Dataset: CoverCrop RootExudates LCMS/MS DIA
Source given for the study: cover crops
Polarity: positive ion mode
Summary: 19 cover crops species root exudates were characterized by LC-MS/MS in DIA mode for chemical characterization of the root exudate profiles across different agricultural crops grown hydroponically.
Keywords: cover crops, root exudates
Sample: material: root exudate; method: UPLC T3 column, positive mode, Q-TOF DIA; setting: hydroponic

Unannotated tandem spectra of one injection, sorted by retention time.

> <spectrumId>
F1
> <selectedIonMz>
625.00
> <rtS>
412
#Ion m/z	int
149.0238	783
189.0552	213
207.0657	643
265.1075	435
274.2743	1000
297.0398	342
355.0816	275
453.1156	751
511.1575	986
512.1606	249

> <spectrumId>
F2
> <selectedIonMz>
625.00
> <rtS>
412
#Ion m/z	int
149.0237	831
189.0552	263
207.0658	574
265.1076	322
274.2744	643
297.0400	437
355.0815	352
453.1156	1000
454.1189	224
511.1575	559

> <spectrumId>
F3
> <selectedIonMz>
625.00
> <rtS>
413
#Ion m/z	int
149.0236	803
189.0550	266
207.0655	498
265.1075	238
274.2745	315
297.0396	483
355.0815	385
413.1237	241
453.1158	1000
511.1576	311

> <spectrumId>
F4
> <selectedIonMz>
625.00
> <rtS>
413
#Ion m/z	int
149.0238	772
189.0552	259
207.0656	453
265.1075	181
297.0399	466
355.0813	379
413.1232	229
453.1158	1000
454.1190	245
511.1576	168

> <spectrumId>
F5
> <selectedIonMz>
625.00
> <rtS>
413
#Ion m/z	int
149.0237	750
189.0550	237
207.0657	428
265.1077	152
297.0400	454
327.1422	122
355.0815	378
413.1234	240
453.1161	1000
454.1190	250

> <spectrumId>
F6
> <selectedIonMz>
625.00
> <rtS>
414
#Ion m/z	int
149.0239	737
189.0551	215
207.0657	428
265.1075	135
297.0400	426
327.1424	156
355.0816	360
413.1236	232
453.1161	1000
454.1193	245

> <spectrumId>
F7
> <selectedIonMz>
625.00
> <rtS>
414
#Ion m/z	int
149.0237	745
189.0551	214
207.0657	456
265.1078	151
297.0399	416
327.1419	266
355.0815	334
413.1239	229
453.1158	1000
454.1191	229

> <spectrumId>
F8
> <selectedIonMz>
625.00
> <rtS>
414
#Ion m/z	int
149.0238	811
189.0547	213
207.0656	531
297.0399	401
327.1418	751
355.0815	333
413.1237	222
453.1158	1000
454.1193	219
511.1576	261

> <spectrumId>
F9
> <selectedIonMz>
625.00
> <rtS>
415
#Ion m/z	int
149.0238	495
189.0548	137
207.0658	336
297.0400	231
327.1424	1000
328.1454	157
355.0822	196
453.1164	595
454.1198	131
511.1588	224

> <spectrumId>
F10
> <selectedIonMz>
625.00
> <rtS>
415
#Ion m/z	int
149.0238	450
189.0547	127
207.0660	274
297.0403	212
327.1425	1000
328.1454	167
349.1240	130
355.0821	177
453.1163	562
511.1586	133

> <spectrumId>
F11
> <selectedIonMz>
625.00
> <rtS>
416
#Ion m/z	int
149.0239	510
189.0551	142
207.0658	287
297.0401	248
327.1426	1000
328.1455	168
349.1241	137
355.0820	204
453.1162	685
454.1195	151

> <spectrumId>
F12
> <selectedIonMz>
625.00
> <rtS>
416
#Ion m/z	int
149.0238	581
189.0549	155
207.0657	306
297.0399	279
327.1422	1000
328.1450	161
355.0817	234
413.1236	142
453.1161	776
454.1194	171

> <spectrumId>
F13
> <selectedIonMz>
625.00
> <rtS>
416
#Ion m/z	int
149.0236	671
189.0547	176
207.0658	377
297.0399	311
327.1418	1000
355.0815	263
413.1237	173
453.1157	976
454.1196	219
475.0981	149

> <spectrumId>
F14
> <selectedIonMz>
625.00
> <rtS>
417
#Ion m/z	int
149.0237	724
160.0763	151
189.0550	176
207.0659	399
297.0397	324
327.1420	664
355.0818	283
413.1238	173
453.1162	1000
454.1194	225

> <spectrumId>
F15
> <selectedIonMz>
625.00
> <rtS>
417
#Ion m/z	int
149.0235	719
160.0760	246
189.0553	170
207.0654	403
284.2375	173
297.0393	311
327.1421	299
355.0814	276
453.1156	1000
454.1189	215

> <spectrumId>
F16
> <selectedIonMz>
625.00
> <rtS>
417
#Ion m/z	int
149.0238	730
160.0763	345
207.0658	418
257.1072	189
284.2376	178
297.0399	318
355.0819	268
413.1236	167
453.1158	1000
454.1188	211

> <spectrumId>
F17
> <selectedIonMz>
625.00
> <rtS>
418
#Ion m/z	int
100.1125	269
149.0237	765
160.0761	427
207.0657	427
225.1966	539
257.1074	268
284.2375	228
297.0396	312
355.0819	277
453.1158	1000

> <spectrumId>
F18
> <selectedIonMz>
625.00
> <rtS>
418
#Ion m/z	int
100.1124	426
143.1182	316
149.0235	388
160.0761	268
207.0654	282
225.1968	1000
226.1999	156
284.2378	171
297.0398	153
453.1161	505

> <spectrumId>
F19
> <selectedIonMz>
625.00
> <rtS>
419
#Ion m/z	int
83.0859	141
100.1125	455
143.1183	333
149.0237	165
160.0763	148
207.0659	136
225.1968	1000
226.1998	156
284.2379	130
453.1164	160

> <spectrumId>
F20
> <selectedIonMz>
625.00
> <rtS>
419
#Ion m/z	int
83.0859	138
100.1126	458
143.1183	327
149.0239	85
160.0762	106
207.0661	105
225.1969	1000
226.1999	166
247.1786	90
284.2380	121

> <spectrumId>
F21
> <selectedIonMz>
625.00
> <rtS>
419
#Ion m/z	int
83.0857	128
100.1125	445
143.1182	328
160.0763	110
207.0661	111
225.1969	1000
226.1995	151
272.2377	93
284.2370	126
286.2532	87

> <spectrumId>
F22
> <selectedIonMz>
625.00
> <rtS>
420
#Ion m/z	int
83.0861	148
100.1125	444
143.1181	325
160.0759	159
207.0659	145
225.1968	1000
226.2005	158
284.2376	219
286.2530	139
497.1424	195

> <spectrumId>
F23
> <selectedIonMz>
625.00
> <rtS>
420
#Ion m/z	int
100.1127	482
135.0810	234
143.1179	344
160.0759	335
207.0660	284
225.1968	1000
272.2379	285
284.2375	415
286.2533	304
497.1424	462

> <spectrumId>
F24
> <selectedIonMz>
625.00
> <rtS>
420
#Ion m/z	int
100.1124	508
135.0810	513
149.0238	486
160.0759	831
207.0657	681
225.1970	956
272.2388	688
284.2376	1000
286.2531	790
497.1421	1000

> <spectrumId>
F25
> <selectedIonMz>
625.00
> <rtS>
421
#Ion m/z	int
149.0237	417
160.0758	834
201.0470	423
207.0657	555
272.2381	682
280.2063	421
284.2372	1000
286.2531	814
471.1989	895
497.1412	613

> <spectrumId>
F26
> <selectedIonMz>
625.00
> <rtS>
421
#Ion m/z	int
160.0759	670
201.0473	304
207.0656	353
263.1620	385
272.2379	477
279.0937	312
280.2068	330
284.2372	740
286.2529	646
471.1986	1000

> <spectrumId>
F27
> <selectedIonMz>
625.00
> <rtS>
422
#Ion m/z	int
116.0704	521
160.0758	796
207.0654	398
263.1617	481
270.2419	726
272.2375	536
280.2062	367
284.2380	884
286.2531	686
471.1995	1000

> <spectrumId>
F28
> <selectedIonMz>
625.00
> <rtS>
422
#Ion m/z	int
116.0706	660
160.0758	465
207.0661	255
263.1617	267
270.2428	1000
272.2385	376
284.2372	509
286.2525	385
330.2640	492
471.2004	389

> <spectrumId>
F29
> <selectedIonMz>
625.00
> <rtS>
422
#Ion m/z	int
116.0707	677
160.0759	417
207.0661	223
270.2426	1000
271.2462	173
272.2380	265
280.2059	168
284.2367	381
286.2527	285
330.2647	477

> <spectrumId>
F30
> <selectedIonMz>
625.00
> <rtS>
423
#Ion m/z	int
116.0704	656
160.0762	562
201.0478	240
207.0662	301
270.2425	1000
272.2381	352
284.2374	510
286.2535	369
330.2643	509
497.1426	282

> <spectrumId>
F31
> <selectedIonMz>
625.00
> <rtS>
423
#Ion m/z	int
116.0707	692
160.0758	1000
207.0655	474
270.2418	990
272.2381	562
284.2376	822
286.2528	640
298.2536	413
330.2639	482
497.1429	531

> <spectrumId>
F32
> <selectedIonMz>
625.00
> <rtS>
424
#Ion m/z	int
160.0762	1000
207.0662	395
240.2325	739
270.2415	415
272.2384	468
284.2376	729
286.2529	603
296.2379	381
298.2544	370
497.1429	408

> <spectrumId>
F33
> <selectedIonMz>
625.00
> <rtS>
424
#Ion m/z	int
160.0762	398
201.0474	171
207.0658	184
240.2328	1000
272.2374	174
284.2375	342
286.2538	292
296.2383	174
298.2538	174
429.1898	165

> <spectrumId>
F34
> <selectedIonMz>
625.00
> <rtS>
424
#Ion m/z	int
160.0759	176
207.0659	91
240.2328	1000
241.2360	159
265.1077	93
272.2379	89
284.2374	136
286.2533	134
298.2532	87
445.2702	72

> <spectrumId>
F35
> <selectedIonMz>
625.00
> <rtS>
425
#Ion m/z	int
160.0760	132
207.0661	75
240.2328	1000
241.2364	164
265.1081	88
272.2375	63
284.2374	106
286.2534	96
365.2774	66
511.1573	70

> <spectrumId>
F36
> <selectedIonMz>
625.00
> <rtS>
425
#Ion m/z	int
160.0764	134
207.0660	82
240.2328	1000
241.2361	162
265.1078	105
284.2373	106
286.2532	109
298.2543	71
365.2773	82
511.1577	94

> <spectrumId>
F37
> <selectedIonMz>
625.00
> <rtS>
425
#Ion m/z	int
160.0760	195
207.0655	105
240.2328	1000
241.2360	163
265.1074	145
284.2379	156
286.2534	188
298.2537	106
353.2304	146
511.1582	135

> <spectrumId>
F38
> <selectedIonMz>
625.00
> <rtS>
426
#Ion m/z	int
160.0759	438
207.0660	180
240.2328	1000
265.1080	231
279.0938	174
284.2374	290
286.2530	389
298.2533	190
353.2301	486
511.1577	177

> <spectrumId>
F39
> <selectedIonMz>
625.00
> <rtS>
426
#Ion m/z	int
160.0762	1000
201.0474	309
240.2328	636
279.0939	312
284.2374	480
286.2530	745
298.2530	352
353.2297	970
380.2764	304
515.2264	418

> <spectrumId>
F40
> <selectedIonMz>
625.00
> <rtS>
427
#Ion m/z	int
160.0759	1000
275.1625	232
279.0945	200
284.2376	309
286.2532	565
298.2531	263
353.2295	557
380.2768	219
488.1557	270
515.2259	574

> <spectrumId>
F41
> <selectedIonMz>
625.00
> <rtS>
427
#Ion m/z	int
160.0759	1000
265.1081	186
275.1618	187
284.2372	263
286.2534	450
298.2533	226
353.2293	299
488.1556	329
515.2263	555
519.1747	220

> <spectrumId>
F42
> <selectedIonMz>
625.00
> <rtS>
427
#Ion m/z	int
160.0761	1000
265.1075	219
275.1626	191
284.2378	250
286.2532	442
298.2532	245
488.1558	298
511.1571	187
515.2265	484
519.1757	209

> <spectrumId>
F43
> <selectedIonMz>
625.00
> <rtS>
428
#Ion m/z	int
160.0759	1000
207.0656	246
265.1073	299
275.1626	215
284.2372	308
286.2529	517
298.2531	324
488.1548	218
511.1579	261
515.2261	326

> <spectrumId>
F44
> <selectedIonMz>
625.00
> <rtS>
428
#Ion m/z	int
160.0761	1000
201.0476	277
207.0658	309
265.1072	378
279.0938	285
280.2059	246
284.2372	358
286.2532	635
298.2536	402
511.1581	296

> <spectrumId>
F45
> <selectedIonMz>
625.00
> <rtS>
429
#Ion m/z	int
160.0760	1000
201.0465	363
207.0658	362
265.1084	438
279.0943	370
284.2370	467
286.2531	760
298.2531	518
511.1581	339
532.2841	414

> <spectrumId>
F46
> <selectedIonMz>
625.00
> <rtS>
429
#Ion m/z	int
160.0758	1000
201.0472	421
265.1079	459
279.0935	437
282.2221	453
284.2376	589
286.2534	913
298.2531	594
425.1581	423
532.2858	420

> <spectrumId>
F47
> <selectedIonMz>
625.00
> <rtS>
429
#Ion m/z	int
160.0761	1000
207.0664	428
265.1077	408
279.0946	378
280.2065	439
282.2221	401
284.2371	522
286.2531	906
298.2527	605
425.1590	394

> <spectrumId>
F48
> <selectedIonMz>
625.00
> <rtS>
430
#Ion m/z	int
160.0762	1000
201.0476	442
207.0658	385
265.1078	357
279.0949	481
280.2061	379
284.2375	502
286.2535	918
296.2377	404
298.2533	667

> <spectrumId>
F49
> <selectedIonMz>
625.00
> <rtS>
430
#Ion m/z	int
160.0760	1000
201.0467	420
207.0659	354
265.1072	358
279.0936	395
280.2060	389
284.2379	510
286.2531	975
296.2373	359
298.2531	719

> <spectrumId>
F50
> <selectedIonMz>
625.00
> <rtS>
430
#Ion m/z	int
123.0810	383
160.0757	1000
201.0471	441
207.0662	403
263.1630	396
279.0942	465
280.2063	371
284.2381	476
286.2533	968
298.2530	799

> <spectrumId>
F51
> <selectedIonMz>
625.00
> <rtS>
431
#Ion m/z	int
84.9602	265
160.0759	684
201.0471	264
214.2536	1000
263.1620	278
279.0939	263
284.2375	319
286.2536	622
298.2531	504
353.1579	333

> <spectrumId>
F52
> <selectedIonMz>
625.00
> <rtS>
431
#Ion m/z	int
84.9602	89
160.0763	229
201.0474	100
214.2536	1000
215.2567	155
284.2378	109
286.2536	228
298.2536	173
353.1587	156
559.2527	150

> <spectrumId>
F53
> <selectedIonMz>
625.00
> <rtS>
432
#Ion m/z	int
160.0762	137
207.0659	60
214.2539	1000
215.2571	157
284.2383	61
286.2535	136
298.2539	123
353.1585	101
554.2986	69
559.2523	161

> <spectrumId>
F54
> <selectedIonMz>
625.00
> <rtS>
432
#Ion m/z	int
160.0761	145
201.0472	59
214.2536	1000
215.2567	155
284.2373	59
286.2534	146
298.2537	110
353.1581	71
519.1831	59
559.2520	175

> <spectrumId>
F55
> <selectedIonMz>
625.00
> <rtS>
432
#Ion m/z	int
84.9604	84
160.0760	251
214.2534	1000
215.2568	149
279.0940	94
286.2536	214
298.2528	167
473.1451	104
519.1821	111
559.2518	186

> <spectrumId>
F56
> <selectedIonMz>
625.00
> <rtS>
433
#Ion m/z	int
117.0589	228
160.0760	568
199.0221	243
214.2536	1000
279.0944	172
286.2534	351
298.2535	318
473.1449	171
519.1806	272
559.2535	177

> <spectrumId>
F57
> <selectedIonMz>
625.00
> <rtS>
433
#Ion m/z	int
117.0585	407
160.0762	1000
199.0217	461
214.2537	679
279.0942	242
286.2536	503
298.2531	426
511.1588	252
513.2673	303
519.1793	456

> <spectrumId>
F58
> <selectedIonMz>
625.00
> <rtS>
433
#Ion m/z	int
117.0585	417
160.0760	1000
199.0218	502
214.2535	353
286.2534	578
298.2531	480
333.1686	316
513.2677	403
519.1793	484
531.2584	418

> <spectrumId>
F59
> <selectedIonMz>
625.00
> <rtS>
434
#Ion m/z	int
117.0587	332
160.0762	1000
199.0221	356
286.2536	671
298.2534	548
299.1836	388
333.1689	335
513.2680	334
519.1808	436
531.2584	478

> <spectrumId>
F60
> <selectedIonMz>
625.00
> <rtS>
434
#Ion m/z	int
160.0761	1000
201.0466	327
207.0659	313
279.0939	336
286.2535	805
298.2533	741
299.1830	900
453.1754	346
519.1823	411
531.2594	490
